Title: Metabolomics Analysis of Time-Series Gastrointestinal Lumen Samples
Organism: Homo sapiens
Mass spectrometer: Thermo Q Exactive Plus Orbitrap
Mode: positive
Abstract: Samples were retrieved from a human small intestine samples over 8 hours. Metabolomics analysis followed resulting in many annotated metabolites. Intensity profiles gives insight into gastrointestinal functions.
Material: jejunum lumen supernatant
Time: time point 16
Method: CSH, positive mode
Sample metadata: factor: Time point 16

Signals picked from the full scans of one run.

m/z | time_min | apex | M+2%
403.2342 | 1.57 | 7.5e5 | -
352.2472 | 1.57 | 6.9e5 | -
425.2161 | 1.57 | 5.6e5 | -
703.3904 | 1.57 | 5.3e5 | -
214.1452 | 1.57 | 5.2e5 | -
170.1182 | 1.57 | 3.7e5 | -
374.3028 | 1.57 | 3.0e5 | -
172.1338 | 1.57 | 2.8e5 | -
417.3702 | 1.57 | 2.4e5 | -
214.0712 | 1.57 | 2.0e5 | -
153.0916 | 1.57 | 1.5e5 | -
228.2334 | 1.57 | 1.2e5 | -
601.3366 | 1.58 | 1.4e5 | -
130.5868 | 1.59 | 3.9e5 | -
130.5899 | 1.59 | 2.5e5 | -
606.3101 | 1.59 | 1.9e5 | -
560.3129 | 1.59 | 1.8e5 | -
167.1549 | 1.59 | 1.7e5 | -
228.1059 | 1.59 | 1.6e5 | -
722.5075 | 1.59 | 1.2e5 | -
184.1817 | 1.59 | 1.2e5 | -
612.3270 | 1.60 | 3.4e5 | -
678.4813 | 1.60 | 1.5e5 | -
411.3237 | 1.60 | 1.4e5 | -
121.0652 | 1.61 | 7.7e5 | -
380.2598 | 1.61 | 1.7e5 | -
540.3675 | 1.61 | 1.3e5 | -
213.2286 | 1.61 | 1.2e5 | -
381.2628 | 1.61 | 1.2e5 | -
590.4284 | 1.61 | 7.6e5 | -
366.3383 | 1.61 | 6.6e5 | -
634.4549 | 1.61 | 3.2e5 | -
214.0702 | 1.61 | 1.8e5 | -
424.3436 | 1.62 | 6.7e5 | -
214.0337 | 1.62 | 5.3e5 | -
470.3855 | 1.63 | 7.9e5 | -
639.4620 | 1.63 | 6.6e5 | -
485.3495 | 1.63 | 1.8e5 | -
463.3046 | 1.64 | 9.0e5 | -
530.4075 | 1.64 | 7.3e5 | -
347.1997 | 1.64 | 5.1e5 | -
410.3642 | 1.64 | 4.9e5 | -
528.4272 | 1.64 | 4.6e5 | -
428.3386 | 1.64 | 4.0e5 | -
396.3488 | 1.64 | 3.8e5 | -
291.2328 | 1.64 | 3.1e5 | -
412.3438 | 1.64 | 2.6e5 | -
507.3313 | 1.64 | 2.5e5 | -
147.0810 | 1.64 | 2.4e5 | -
209.1182 | 1.64 | 1.3e5 | -
125.5917 | 1.64 | 1.2e5 | -
391.2260 | 1.64 | 4.3e5 | -
125.9867 | 1.64 | 2.9e5 | -
340.2860 | 1.64 | 2.8e5 | -
231.1238 | 1.64 | 1.4e5 | -
396.3129 | 1.64 | 1.2e5 | -
514.4119 | 1.64 | 1.2e5 | -
135.1021 | 1.65 | 5.8e5 | -
480.3465 | 1.65 | 3.9e5 | -
142.0044 | 1.65 | 3.1e5 | -
598.3820 | 1.65 | 2.9e5 | -
542.4436 | 1.65 | 2.6e5 | -
382.3331 | 1.65 | 2.0e5 | -
140.9980 | 1.65 | 1.3e5 | -
214.1495 | 1.65 | 4.9e5 | -
122.0969 | 1.65 | 1.3e5 | -
187.0624 | 1.66 | 2.7e5 | -
498.3474 | 1.67 | 1.2e5 | -
138.0919 | 1.69 | 1.2e5 | -
352.2472 | 1.69 | 4.3e5 | -
172.1339 | 1.69 | 3.9e5 | -
188.1287 | 1.69 | 1.8e5 | -
170.1181 | 1.69 | 1.4e5 | -
374.3027 | 1.70 | 1.7e5 | -
515.3209 | 1.71 | 1.9e5 | -
438.2995 | 1.72 | 2.5e5 | -
214.9579 | 1.72 | 1.2e5 | -
214.1487 | 1.73 | 4.7e5 | -
214.0365 | 1.73 | 3.3e5 | -
200.0746 | 1.73 | 1.6e5 | -
213.2285 | 1.73 | 1.4e5 | -
356.9107 | 1.74 | 2.0e5 | -
491.2940 | 1.74 | 1.6e5 | -
198.1783 | 1.75 | 1.6e5 | -
196.1599 | 1.75 | 1.2e5 | -
214.1458 | 1.76 | 4.6e5 | -
474.3805 | 1.77 | 1.3e5 | -
536.3728 | 1.78 | 1.5e5 | -
548.3734 | 1.79 | 6.6e5 | -
448.3408 | 1.79 | 3.1e5 | -
441.3210 | 1.79 | 2.0e5 | -
303.2330 | 1.79 | 1.3e5 | -
594.3101 | 1.79 | 1.7e5 | -
590.2978 | 1.79 | 1.5e5 | -
127.5868 | 1.80 | 4.7e5 | -
600.3269 | 1.80 | 4.5e5 | -
127.5898 | 1.80 | 3.1e5 | -
214.1129 | 1.80 | 1.2e5 | -
214.1496 | 1.81 | 4.7e5 | -
304.3010 | 1.81 | 4.3e5 | -
548.3144 | 1.81 | 2.1e5 | -
127.8376 | 1.81 | 1.2e5 | -
346.2731 | 1.82 | 6.6e5 | -
369.3490 | 1.82 | 5.1e5 | -
668.3147 | 1.82 | 1.4e5 | -
506.3629 | 1.82 | 1.8e5 | -
228.2333 | 1.82 | 1.2e5 | -
214.0678 | 1.83 | 1.1e5 | -
125.1078 | 1.84 | 1.7e5 | -
122.0969 | 1.84 | 1.2e5 | -
142.0043 | 1.85 | 2.8e5 | -
468.3107 | 1.85 | 2.0e5 | -
515.3209 | 1.86 | 2.6e5 | -
346.3329 | 1.86 | 2.4e5 | -
516.3913 | 1.86 | 2.7e5 | -
144.9828 | 1.86 | 2.2e5 | -
340.2858 | 1.87 | 4.6e5 | -
345.2413 | 1.87 | 3.4e5 | -
508.3782 | 1.88 | 6.2e5 | -
368.3173 | 1.88 | 5.2e5 | -
214.0747 | 1.88 | 3.5e5 | -
389.2680 | 1.88 | 2.5e5 | -
351.2516 | 1.88 | 2.2e5 | -
411.3116 | 1.88 | 1.9e5 | -
227.1284 | 1.88 | 1.5e5 | -
500.3966 | 1.88 | 1.4e5 | -
464.3150 | 1.88 | 1.3e5 | -
456.3701 | 1.89 | 5.9e5 | -
265.2537 | 1.89 | 2.2e5 | -
557.3109 | 1.89 | 1.5e5 | -
454.3908 | 1.89 | 1.3e5 | -
644.4969 | 1.89 | 1.3e5 | -
564.4129 | 1.89 | 4.8e5 | -
339.2906 | 1.89 | 3.9e5 | -
198.1784 | 1.89 | 1.8e5 | -
519.3546 | 1.89 | 1.7e5 | -
501.3443 | 1.89 | 1.4e5 | -
414.3597 | 1.89 | 1.3e5 | -
214.0360 | 1.90 | 4.5e5 | -
600.4707 | 1.90 | 1.5e5 | -
178.1234 | 1.90 | 1.3e5 | -
433.2942 | 1.90 | 1.3e5 | -
609.3249 | 1.90 | 1.3e5 | -
360.3638 | 1.91 | 5.1e5 | -
556.4441 | 1.91 | 2.2e5 | -
196.1620 | 1.91 | 1.3e5 | -
135.1021 | 1.93 | 5.3e5 | -
512.4172 | 1.93 | 2.8e5 | -
286.3114 | 1.93 | 1.7e5 | -
468.3912 | 1.94 | 3.6e5 | -
425.2678 | 1.94 | 3.4e5 | -
424.3648 | 1.95 | 4.1e5 | -
380.3386 | 1.95 | 3.6e5 | -
214.1435 | 1.95 | 1.9e5 | -
530.3500 | 1.96 | 3.0e5 | -
336.3121 | 1.96 | 2.4e5 | -
319.2857 | 1.96 | 1.7e5 | -
275.2592 | 1.96 | 1.7e5 | -
502.3182 | 1.96 | 1.4e5 | -
363.3120 | 1.96 | 1.3e5 | -
278.8944 | 1.96 | 2.3e5 | -
336.3274 | 1.96 | 1.9e5 | -
450.3231 | 1.97 | 1.6e5 | -
428.3743 | 1.97 | 1.4e5 | -
214.0305 | 1.98 | 4.2e5 | -
351.2515 | 1.98 | 1.6e5 | -
462.3805 | 1.99 | 1.3e5 | -
414.3591 | 2.00 | 1.6e5 | -
214.1128 | 2.00 | 1.2e5 | -
415.3909 | 2.01 | 3.7e5 | -
228.1970 | 2.01 | 1.3e5 | -
125.9867 | 2.02 | 1.5e5 | -
131.1629 | 2.03 | 2.4e5 | -
146.9809 | 2.03 | 1.2e5 | -
425.2679 | 2.03 | 3.5e5 | -
420.3127 | 2.03 | 1.4e5 | -
524.3734 | 2.04 | 7.2e5 | -
536.3817 | 2.04 | 7.2e5 | -
541.3369 | 2.04 | 5.4e5 | -
401.2679 | 2.04 | 2.4e5 | -
328.3223 | 2.04 | 1.9e5 | -
357.3013 | 2.04 | 1.8e5 | -
350.3045 | 2.04 | 1.2e5 | -
379.3057 | 2.05 | 1.2e5 | -
214.0351 | 2.06 | 5.1e5 | -
214.1061 | 2.06 | 3.7e5 | -
214.1503 | 2.06 | 3.6e5 | -
214.1470 | 2.06 | 5.1e5 | -
463.1322 | 2.06 | 1.3e5 | -
346.8822 | 2.06 | 1.2e5 | -
142.0044 | 2.07 | 2.8e5 | -
508.1908 | 2.07 | 1.3e5 | -
397.3805 | 2.07 | 1.2e5 | -
352.3225 | 2.08 | 2.4e5 | -
428.3752 | 2.08 | 1.7e5 | -
416.3748 | 2.08 | 1.4e5 | -
198.1785 | 2.10 | 2.0e5 | -
403.3546 | 2.10 | 1.2e5 | -
628.4659 | 2.11 | 1.3e5 | -
575.2144 | 2.11 | 1.3e5 | -
497.1974 | 2.11 | 1.2e5 | -
355.2855 | 2.12 | 6.5e5 | -
393.2417 | 2.12 | 3.9e5 | -
739.5328 | 2.12 | 3.0e5 | -
372.3121 | 2.12 | 3.0e5 | -
762.6093 | 2.12 | 2.9e5 | -
263.2381 | 2.12 | 2.6e5 | -
439.2383 | 2.12 | 2.4e5 | -
507.2261 | 2.12 | 2.2e5 | -
337.2751 | 2.12 | 2.0e5 | -
214.0713 | 2.13 | 2.1e5 | -
401.2679 | 2.14 | 6.1e5 | -
214.0678 | 2.14 | 1.4e5 | -
214.1161 | 2.14 | 1.2e5 | -
214.1013 | 2.15 | 9.0e5 | -
135.1021 | 2.15 | 5.7e5 | -
356.9108 | 2.15 | 2.3e5 | -
196.1809 | 2.15 | 1.7e5 | -
198.1966 | 2.15 | 1.3e5 | -
216.9236 | 2.16 | 1.6e5 | -
424.8982 | 2.16 | 1.3e5 | -
214.0353 | 2.18 | 4.8e5 | -
214.1503 | 2.18 | 4.1e5 | -
214.1000 | 2.19 | 7.6e5 | -
403.3546 | 2.19 | 4.3e5 | -
300.2911 | 2.19 | 3.6e5 | -
196.1791 | 2.19 | 1.5e5 | -
214.1455 | 2.19 | 4.8e5 | -
550.3891 | 2.19 | 2.3e5 | -
407.2707 | 2.19 | 1.4e5 | -
492.3543 | 2.20 | 1.8e5 | -
464.3238 | 2.20 | 1.8e5 | -
469.2791 | 2.21 | 1.4e5 | -
450.3232 | 2.22 | 1.2e5 | -
214.0810 | 2.22 | 8.0e5 | -
562.3293 | 2.22 | 2.9e5 | -
131.1629 | 2.22 | 2.4e5 | -
524.1455 | 2.22 | 1.1e5 | -
131.0907 | 2.23 | 6.2e5 | -
614.3433 | 2.23 | 5.9e5 | -
131.0938 | 2.23 | 4.0e5 | -
372.3122 | 2.23 | 3.1e5 | -
442.3545 | 2.23 | 2.7e5 | -
1069.7224 | 2.23 | 1.8e5 | -
608.3255 | 2.23 | 1.6e5 | -
524.5915 | 2.23 | 1.5e5 | -
131.3415 | 2.23 | 1.5e5 | -
474.3922 | 2.23 | 1.3e5 | -
398.3279 | 2.24 | 3.7e5 | -
451.3156 | 2.24 | 2.5e5 | -
355.2855 | 2.24 | 1.8e5 | -
506.3625 | 2.24 | 1.5e5 | -
682.3308 | 2.24 | 1.5e5 | -
750.3188 | 2.24 | 1.3e5 | -
263.2382 | 2.24 | 1.2e5 | -
604.3139 | 2.25 | 2.0e5 | -
393.2419 | 2.25 | 1.8e5 | -
370.2984 | 2.27 | 2.1e5 | -
196.1810 | 2.27 | 1.6e5 | -
142.0043 | 2.28 | 2.9e5 | -
702.5390 | 2.28 | 1.2e5 | -
504.3079 | 2.28 | 2.0e5 | -
330.3379 | 2.29 | 1.9e5 | -
658.5128 | 2.29 | 1.7e5 | -
196.1599 | 2.29 | 1.5e5 | -
526.2899 | 2.29 | 1.3e5 | -
198.1787 | 2.30 | 2.0e5 | -
614.4861 | 2.31 | 2.0e5 | -
214.0326 | 2.32 | 5.1e5 | -
570.4601 | 2.32 | 2.8e5 | -
526.4335 | 2.34 | 3.5e5 | -
403.3545 | 2.35 | 4.3e5 | -
482.4070 | 2.35 | 3.4e5 | -
358.3693 | 2.35 | 3.3e5 | -
135.1021 | 2.36 | 6.0e5 | -
213.2283 | 2.36 | 1.4e5 | -
464.3234 | 2.36 | 1.3e5 | -
438.3806 | 2.37 | 3.2e5 | -
431.3899 | 2.37 | 2.3e5 | -
492.3549 | 2.37 | 1.8e5 | -
607.4234 | 2.37 | 1.7e5 | -
650.4417 | 2.37 | 1.2e5 | -
550.3890 | 2.38 | 5.8e5 | -
214.0300 | 2.38 | 3.2e5 | -
394.3543 | 2.38 | 2.6e5 | -
214.1163 | 2.38 | 1.2e5 | -
187.0582 | 2.39 | 1.8e5 | -
256.2643 | 2.40 | 2.4e5 | -
348.2886 | 2.40 | 2.3e5 | -
370.2986 | 2.40 | 2.2e5 | -
144.9828 | 2.40 | 2.1e5 | -
551.3927 | 2.40 | 1.7e5 | -
350.3278 | 2.40 | 1.3e5 | -
424.8984 | 2.40 | 1.2e5 | -
220.9352 | 2.41 | 3.3e5 | -
403.2834 | 2.41 | 1.3e5 | -
420.3337 | 2.41 | 1.5e5 | -
278.8943 | 2.44 | 2.2e5 | -
214.1095 | 2.44 | 2.7e5 | -
631.3849 | 2.44 | 1.9e5 | -
214.0679 | 2.44 | 1.8e5 | -
214.1176 | 2.44 | 1.3e5 | -
653.3666 | 2.45 | 1.5e5 | -
517.3132 | 2.47 | 2.2e5 | -
490.3756 | 2.47 | 2.1e5 | -
270.2803 | 2.47 | 2.1e5 | -
504.3910 | 2.47 | 1.4e5 | -
214.0645 | 2.48 | 1.1e5 | -
214.1129 | 2.49 | 1.4e5 | -
393.3214 | 2.52 | 1.8e5 | -
403.2835 | 2.52 | 1.7e5 | -
214.1188 | 2.52 | 1.3e5 | -
604.3867 | 2.53 | 2.0e5 | -
346.8822 | 2.53 | 1.5e5 | -
508.3782 | 2.53 | 1.4e5 | -
312.3637 | 2.54 | 4.0e5 | -
214.9580 | 2.54 | 1.4e5 | -
353.2677 | 2.54 | 3.9e5 | -
135.1021 | 2.56 | 5.1e5 | -
337.3089 | 2.56 | 1.3e5 | -
214.0360 | 2.57 | 4.1e5 | -
454.3909 | 2.57 | 3.5e5 | -
346.2754 | 2.58 | 3.4e5 | -
367.1959 | 2.58 | 1.7e5 | -
503.1716 | 2.58 | 1.7e5 | -
412.3437 | 2.58 | 1.7e5 | -
431.1717 | 2.58 | 1.1e5 | -
373.2128 | 2.59 | 4.1e5 | -
441.2003 | 2.59 | 3.0e5 | -
435.1834 | 2.59 | 2.3e5 | -
509.1884 | 2.59 | 1.8e5 | -
571.1593 | 2.59 | 1.6e5 | -
214.1440 | 2.60 | 2.9e5 | -
404.2966 | 2.60 | 2.1e5 | -
466.3311 | 2.61 | 4.1e5 | -
399.3960 | 2.61 | 1.8e5 | -
510.3936 | 2.62 | 2.6e5 | -
354.3379 | 2.62 | 2.0e5 | -
424.8983 | 2.63 | 1.2e5 | -
214.0302 | 2.64 | 3.5e5 | -
288.9232 | 2.66 | 5.7e5 | -
439.3158 | 2.66 | 3.2e5 | -
356.9107 | 2.66 | 2.5e5 | -
216.9236 | 2.66 | 2.2e5 | -
270.2803 | 2.66 | 1.5e5 | -
214.1503 | 2.67 | 4.1e5 | -
141.1392 | 2.67 | 1.3e5 | -
142.0043 | 2.68 | 2.9e5 | -
593.2781 | 2.68 | 1.9e5 | -
346.8822 | 2.68 | 1.4e5 | -
362.9276 | 2.68 | 1.3e5 | -
674.4655 | 2.69 | 8.6e5 | 13
702.4969 | 2.69 | 5.8e5 | 11
695.3949 | 2.69 | 4.3e5 | 16
214.1441 | 2.69 | 2.8e5 | -
198.1773 | 2.69 | 2.5e5 | -
369.2418 | 2.69 | 1.2e5 | -
760.5808 | 2.69 | 1.2e5 | -
413.2676 | 2.70 | 1.8e5 | -
716.5546 | 2.70 | 1.6e5 | -
672.5286 | 2.72 | 2.4e5 | -
214.1130 | 2.72 | 1.8e5 | -
538.3886 | 2.72 | 1.8e5 | -
509.2416 | 2.73 | 3.1e5 | -
577.2292 | 2.73 | 1.4e5 | -
441.2539 | 2.73 | 3.8e5 | -
628.5022 | 2.73 | 2.9e5 | -
339.2907 | 2.74 | 8.9e5 | -
374.3278 | 2.74 | 7.7e5 | -
135.1020 | 2.74 | 5.3e5 | -
735.5777 | 2.74 | 5.2e5 | -
349.2128 | 2.74 | 3.0e5 | -
417.2002 | 2.74 | 2.9e5 | -
140.0687 | 2.74 | 2.5e5 | -
533.4334 | 2.74 | 2.5e5 | -
737.6131 | 2.74 | 2.4e5 | -
765.6455 | 2.74 | 2.2e5 | -
1464.1383 | 2.74 | 1.7e5 | -
767.4779 | 2.74 | 1.7e5 | -
395.2574 | 2.74 | 1.6e5 | -
808.6865 | 2.74 | 1.4e5 | -
343.1958 | 2.74 | 1.3e5 | -
236.1685 | 2.75 | 5.2e5 | -
265.2537 | 2.75 | 4.7e5 | -
759.5379 | 2.75 | 2.5e5 | -
447.2713 | 2.75 | 2.4e5 | -
1107.8449 | 2.75 | 1.2e5 | -
584.4756 | 2.76 | 3.7e5 | -
322.2751 | 2.76 | 1.6e5 | -
214.0304 | 2.76 | 3.8e5 | -
547.1591 | 2.76 | 1.4e5 | -
349.2753 | 2.76 | 1.4e5 | -
540.4490 | 2.78 | 4.9e5 | -
442.3543 | 2.78 | 1.7e5 | -
419.2784 | 2.79 | 7.0e5 | -
457.3309 | 2.79 | 4.6e5 | -
480.4067 | 2.79 | 2.3e5 | -
417.3376 | 2.79 | 1.3e5 | -
288.9232 | 2.80 | 5.3e5 | -
413.2678 | 2.80 | 2.3e5 | -
